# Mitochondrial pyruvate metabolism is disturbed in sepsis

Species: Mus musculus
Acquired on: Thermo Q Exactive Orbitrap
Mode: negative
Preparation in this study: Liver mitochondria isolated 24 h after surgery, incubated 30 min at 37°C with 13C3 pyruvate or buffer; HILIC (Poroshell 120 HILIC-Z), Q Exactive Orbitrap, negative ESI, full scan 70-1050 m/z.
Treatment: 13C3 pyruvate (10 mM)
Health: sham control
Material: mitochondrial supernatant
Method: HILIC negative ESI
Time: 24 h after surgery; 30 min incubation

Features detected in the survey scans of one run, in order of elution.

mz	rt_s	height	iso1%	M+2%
173.104	568	3.8e5	-	-
154.996	569	5.6e5	-	-
237.871	570	6.5e5	-	-
201.957	570	4.1e5	-	-
118.059	571	3.5e5	-	-
258.134	572	4.6e5	-	-
127.997	572	3.3e5	-	-
173.093	572	3.1e5	-	-
108.996	572	8.5e5	-	-
139.038	573	1.0e6	-	-
183.027	573	6.8e5	-	-
198.077	573	4.5e5	-	-
117.929	573	4.9e6	-	-
111.009	573	1.2e6	-	-
100.004	573	6.2e5	-	-
143.021	573	4.2e5	-	-
127.015	573	4.1e5	-	-
203.904	573	3.2e5	-	-
274.129	576	7.9e5	-	-
149.024	576	3.7e5	-	-
92.975	577	3.8e5	-	-
158.893	579	5.8e5	-	-
154.947	580	4.3e5	-	-
122.025	580	5.5e6	-	-
113.024	580	2.4e6	-	-
162.893	580	1.5e6	-	-
145.062	580	1.3e6	-	-
160.893	580	1.1e6	-	-
204.904	580	7.6e5	-	-
238.869	580	6.9e5	-	-
202.903	580	5.9e5	-	-
206.906	580	3.4e5	-	-
136.040	581	9.5e5	-	-
167.032	581	3.8e5	-	-
240.870	583	1.0e6	-	-
230.175	584	4.1e5	-	-
186.150	585	3.3e5	-	-
164.895	586	6.2e5	-	-
239.871	587	3.4e5	-	-
116.931	587	3.2e5	-	-
105.019	587	7.1e5	-	-
161.894	587	5.7e5	-	-
147.030	587	5.0e5	-	-
75.009	588	8.2e6	3	-
100.934	588	6.9e6	-	-
137.024	588	6.1e5	-	-
144.967	588	5.7e5	-	-
185.007	588	5.3e5	-	-
182.996	588	4.5e5	-	-
152.072	588	3.8e5	-	-
119.035	588	6.1e6	-	-
143.991	588	2.3e6	-	-
172.958	588	2.2e6	-	-
114.934	588	2.2e6	-	-
213.038	588	1.4e6	-	-
156.895	588	1.0e6	-	-
159.894	588	1.0e6	-	-
110.025	588	5.3e5	-	-
173.045	588	4.1e5	-	-
136.991	589	3.0e5	-	-
171.030	590	1.1e6	-	-
88.012	590	1.1e6	-	-
251.014	590	7.0e5	-	-
234.872	591	5.5e5	-	-
349.196	591	3.6e5	-	-
171.986	592	1.6e6	-	-
324.176	592	4.5e5	-	-
169.012	593	5.6e6	-	-
197.006	593	1.4e6	-	-
269.087	593	3.2e5	-	-
169.017	593	8.0e5	-	-
170.015	594	3.0e5	-	-
232.978	595	3.8e5	-	-
390.230	597	3.6e5	-	-
147.030	598	4.9e5	-	-
164.002	598	3.9e5	-	-
133.992	598	3.8e5	-	-
353.160	601	3.2e5	-	-
282.019	602	3.5e5	-	-
149.974	602	3.8e5	-	-
254.024	603	1.1e6	-	-
170.043	603	5.7e5	-	-
184.007	603	3.6e5	-	-
200.016	604	6.8e6	-	-
174.996	604	4.4e6	-	-
216.048	604	2.1e6	-	-
147.977	604	1.1e6	-	-
188.017	604	9.3e5	-	-
377.227	604	6.3e5	-	-
158.006	604	5.4e5	-	-
348.980	604	3.3e5	-	-
202.032	604	3.1e5	-	-
186.001	605	4.1e5	-	-
285.029	605	1.1e6	-	-
313.023	605	4.8e5	-	-
267.975	606	5.9e5	-	-
248.007	606	5.0e5	-	-
232.030	606	4.7e5	-	-
202.024	607	1.8e6	-	-
266.978	607	1.0e6	-	-
349.231	607	8.6e5	20	-
209.977	607	6.4e5	-	-
352.206	609	1.1e6	-	-
365.154	609	6.7e5	21	-
325.187	609	3.6e5	-	-
89.016	609	7.7e6	12	-
186.006	609	2.4e6	-	-
99.009	609	1.4e6	-	-
205.959	609	5.7e5	-	-
265.980	610	1.5e6	-	-
263.034	610	3.8e5	-	-
90.027	611	5.2e5	-	-
147.030	611	4.1e5	-	-
297.982	612	8.7e5	-	-
432.134	612	6.2e5	-	-
328.987	612	9.0e5	-	-
298.980	613	5.0e5	-	-
296.984	613	1.2e6	-	-
349.159	614	5.5e5	-	-
380.237	614	5.8e6	13	-
202.023	614	2.6e6	-	-
327.989	614	8.0e5	-	-
189.944	615	3.9e5	-	-
203.022	615	3.8e5	-	-
144.027	615	3.7e5	-	-
205.031	616	6.1e5	-	-
134.895	616	3.3e5	-	-
204.967	617	4.5e5	-	-
364.241	618	6.1e5	14	-
108.029	618	4.4e6	-	-
265.139	618	1.3e6	-	-
235.908	618	3.5e5	-	-
428.238	618	3.4e5	-	-
432.269	619	5.2e5	-	-
122.045	620	1.8e6	-	-
202.023	620	3.1e6	-	-
316.033	620	3.0e6	-	-
181.045	620	1.4e6	-	-
219.000	620	8.8e5	-	-
199.055	620	8.2e5	-	-
187.996	620	8.0e5	-	-
249.144	620	6.3e5	-	-
270.081	620	5.1e5	-	-
221.037	620	3.9e5	-	-
170.910	620	3.7e5	-	-
173.909	620	3.5e5	-	-
347.143	620	3.3e5	-	-
329.984	620	3.2e5	-	-
279.118	620	3.1e5	-	-
146.966	621	1.5e6	-	-
90.022	622	3.8e5	-	-
147.030	623	4.6e5	-	-
89.016	625	7.9e6	-	-
90.041	625	3.5e5	-	-
421.235	629	4.9e5	-	-
90.020	630	1.2e6	-	-
216.048	631	2.0e6	-	-
200.017	632	6.1e6	-	-
214.032	632	3.4e5	-	-
254.024	632	9.0e5	-	-
170.043	633	6.3e5	-	-
171.030	633	6.7e5	-	-
282.019	633	3.1e5	-	-
271.939	636	3.7e5	-	-
317.975	639	5.6e5	-	-
201.025	640	1.5e6	-	-
316.977	640	3.4e5	-	-
117.056	642	6.7e6	-	-
185.043	642	3.6e6	7	-
143.991	642	1.9e6	-	-
161.914	642	1.5e6	-	-
156.991	642	5.2e5	-	-
170.015	642	3.4e5	-	-
196.092	642	3.1e5	-	-
156.999	643	3.7e5	-	-
157.012	643	4.9e5	-	-
171.027	643	4.3e5	-	-
100.934	644	7.5e6	-	-
127.001	644	2.2e6	-	-
234.134	644	2.1e6	12	-
142.020	644	1.3e6	-	-
146.966	644	1.1e6	-	-
210.090	644	6.8e5	-	-
240.870	644	6.5e5	-	-
147.030	644	5.3e5	-	-
232.118	644	3.5e5	-	-
185.007	644	3.6e5	-	-
302.232	645	1.4e6	-	-
213.038	645	1.2e6	-	-
199.059	645	6.1e5	-	-
238.869	646	4.2e5	-	-
167.033	646	4.1e5	-	-
199.022	646	3.0e5	-	-
234.872	646	4.0e5	-	-
155.035	646	3.8e5	-	-
199.028	646	3.2e5	-	-
401.129	647	6.4e5	-	-
251.014	647	6.4e5	-	-
186.150	647	3.8e5	-	-
86.061	648	7.5e5	-	-
237.871	648	4.8e5	-	-
305.022	648	3.2e5	-	-
146.966	648	1.1e6	-	-
240.124	648	3.7e5	-	-
87.010	650	1.2e6	-	-
103.041	650	5.3e5	-	-
262.129	650	3.4e5	-	-
169.012	651	6.2e6	-	-
197.006	651	2.2e6	-	-
171.986	651	2.0e6	-	-
99.009	651	1.7e6	-	-
223.019	651	1.6e6	-	-
139.038	651	7.9e5	-	-
124.984	651	4.8e5	-	-
143.021	651	3.1e5	-	-
144.967	651	3.1e5	-	-
100.934	651	7.4e6	-	-
117.056	651	7.1e6	5	-
182.996	651	5.9e5	-	-
178.973	651	3.3e5	-	-
158.893	652	4.4e5	-	-
146.966	653	1.1e6	-	-
147.030	653	4.9e5	-	-
240.124	655	3.3e5	-	-
146.966	658	1.1e6	-	-
418.225	658	4.5e5	-	-
216.160	659	3.1e5	-	-
136.061	659	3.1e5	-	-
194.095	660	8.7e5	-	-
154.996	661	4.1e5	-	-
205.071	662	1.3e6	9	-
240.123	662	3.6e5	-	-
147.030	663	4.4e5	-	-
89.013	665	3.5e5	-	-
95.025	665	3.4e5	-	-
155.035	666	5.0e5	-	-
240.123	668	3.9e5	-	-
147.030	669	4.4e5	-	-
156.001	671	5.5e5	-	-
158.893	672	4.4e5	-	-
240.123	672	3.9e5	-	-
100.934	674	8.2e6	-	-
390.230	674	1.3e6	-	-
158.893	674	4.0e5	-	-
350.162	675	3.5e5	-	-
147.030	676	4.2e5	-	-
171.020	676	3.2e5	-	-
155.002	677	9.8e6	-	-
88.004	681	6.2e5	-	-
147.030	681	4.2e5	-	-
205.091	683	1.4e6	12	-
286.089	683	3.4e5	-	-
155.002	684	9.8e6	-	-
158.893	684	3.8e5	-	-
147.030	687	4.6e5	-	-
159.122	687	4.3e5	-	-
240.124	687	4.3e5	-	-
158.046	687	1.1e6	-	-
240.048	690	3.3e5	-	-
100.934	696	8.4e6	-	-
147.030	697	4.8e5	-	-
133.051	697	2.3e6	6	-
158.893	698	4.0e5	-	-
117.056	699	5.3e6	-	-
142.051	699	2.0e6	-	-
147.030	699	4.2e5	-	-
153.056	701	8.4e5	-	-
153.019	701	3.5e5	-	-
170.046	701	3.0e5	-	-
155.002	701	9.5e6	-	-
203.056	701	2.9e6	10	-
156.067	701	1.4e6	-	-
160.061	701	1.4e6	-	-
168.067	701	1.1e6	-	-
167.091	701	3.2e5	-	-
153.056	703	8.2e5	-	-
147.030	703	3.9e5	-	-
126.056	704	5.1e5	-	-
117.056	705	5.1e6	-	-
155.002	708	8.8e6	-	-
211.022	709	7.0e5	-	-
240.124	710	4.8e5	-	-
227.053	710	3.1e5	-	-
100.934	712	8.4e6	-	-
233.102	712	6.5e5	-	-
147.030	712	4.2e5	-	-
155.002	713	9.1e6	-	-
117.056	713	5.2e6	-	-
184.061	713	4.0e6	8	-
166.087	713	3.1e6	-	-
114.020	713	6.9e5	-	-
111.045	713	5.0e5	-	-
116.921	713	3.9e6	-	-
185.045	713	1.1e6	-	-
153.056	713	8.7e5	-	-
123.045	713	7.4e5	-	-
224.092	713	4.6e5	-	-
139.040	713	4.1e5	-	-
186.002	713	3.8e5	-	-
189.040	713	3.4e5	-	-
240.123	716	5.5e5	-	-
353.160	717	9.4e5	-	-
147.030	717	4.2e5	-	-
184.031	718	3.0e5	-	-
200.165	719	2.3e6	-	-
139.004	719	3.1e5	-	-
171.086	719	3.1e5	-	-
153.056	720	8.6e5	-	-
240.124	720	6.0e5	-	-
200.056	720	4.0e5	-	-
141.056	721	2.6e6	-	-
116.035	721	9.3e5	-	-
147.030	723	4.3e5	-	-
153.056	724	7.2e5	-	-
109.066	724	4.3e5	-	-
214.071	727	4.1e5	-	-
147.030	727	4.1e5	-	-
167.020	728	3.1e5	-	-
218.103	730	3.8e6	-	-
153.056	730	8.1e5	-	-
219.106	733	3.7e5	-	-
141.019	734	4.6e5	-	-
101.023	735	5.1e5	-	-
147.030	735	4.3e5	-	-
169.050	736	1.8e6	-	-
220.082	737	1.1e6	-	-
139.040	737	3.5e5	-	-
352.156	738	6.9e6	-	-
183.027	738	5.0e6	-	-
234.098	738	2.5e6	-	-
265.030	738	4.2e5	-	-
187.061	738	3.3e6	-	-
102.028	739	3.1e6	-	-
99.045	739	1.1e6	-	-
353.156	739	3.8e5	-	-
344.169	739	3.2e5	-	-
432.241	740	3.4e5	-	-
188.064	740	3.1e5	-	-
100.934	741	9.1e6	-	-
225.038	741	9.2e5	-	-
246.134	741	4.3e5	-	-
197.012	741	4.3e5	-	-
103.029	742	4.5e5	-	-
214.071	743	4.8e5	-	-
139.040	743	3.5e5	-	-
101.026	745	4.4e5	-	-
158.893	745	3.3e5	-	-
171.030	746	4.0e5	-	-
147.030	747	4.3e5	-	-
147.066	749	1.8e6	-	-
230.103	749	5.5e5	-	-
211.058	750	3.7e5	-	-
129.056	751	4.9e6	-	-
154.015	751	2.6e6	-	-
147.030	751	4.5e5	-	-
167.035	751	3.3e5	-	-
227.041	753	7.1e5	-	-
389.243	753	3.6e5	-	-
87.009	754	9.5e6	-	-
218.139	754	7.8e6	12	-
268.095	754	3.0e5	-	-
101.026	754	3.1e5	-	-
212.056	755	5.4e5	-	-
140.072	756	3.5e5	-	-
171.029	757	3.3e5	-	-
147.030	757	4.9e5	-	-
113.024	758	4.3e6	-	-
170.082	758	3.2e6	-	-
114.092	758	2.4e6	-	-
189.077	758	1.8e6	-	-
112.040	758	5.2e5	-	-
158.893	758	3.6e5	-	-
139.040	760	3.5e5	-	-
226.072	760	3.2e5	-	-
171.030	762	3.6e5	-	-
147.030	763	5.0e5	-	-
139.040	764	4.7e5	-	-
198.077	764	1.1e6	-	-
157.051	764	9.6e5	-	-
240.124	764	7.6e5	-	-
210.077	764	7.2e5	-	-
316.138	764	5.4e5	-	-
171.030	764	5.1e5	-	-
243.142	764	3.9e5	-	-
194.118	764	3.7e5	-	-
288.108	766	3.0e5	-	-
147.030	766	5.5e5	-	-
139.040	767	3.5e5	-	-
144.067	768	2.4e6	-	-
246.170	769	4.5e5	-	-
158.893	771	3.3e5	-	-
135.045	773	4.1e5	-	-
129.056	774	5.6e6	7	-
141.056	774	2.6e6	-	-
152.072	774	5.5e5	-	-
302.159	777	9.6e5	-	-
183.033	777	4.9e5	-	-
242.139	779	3.0e6	-	-
89.049	779	7.7e5	-	-
186.077	780	1.7e6	-	-
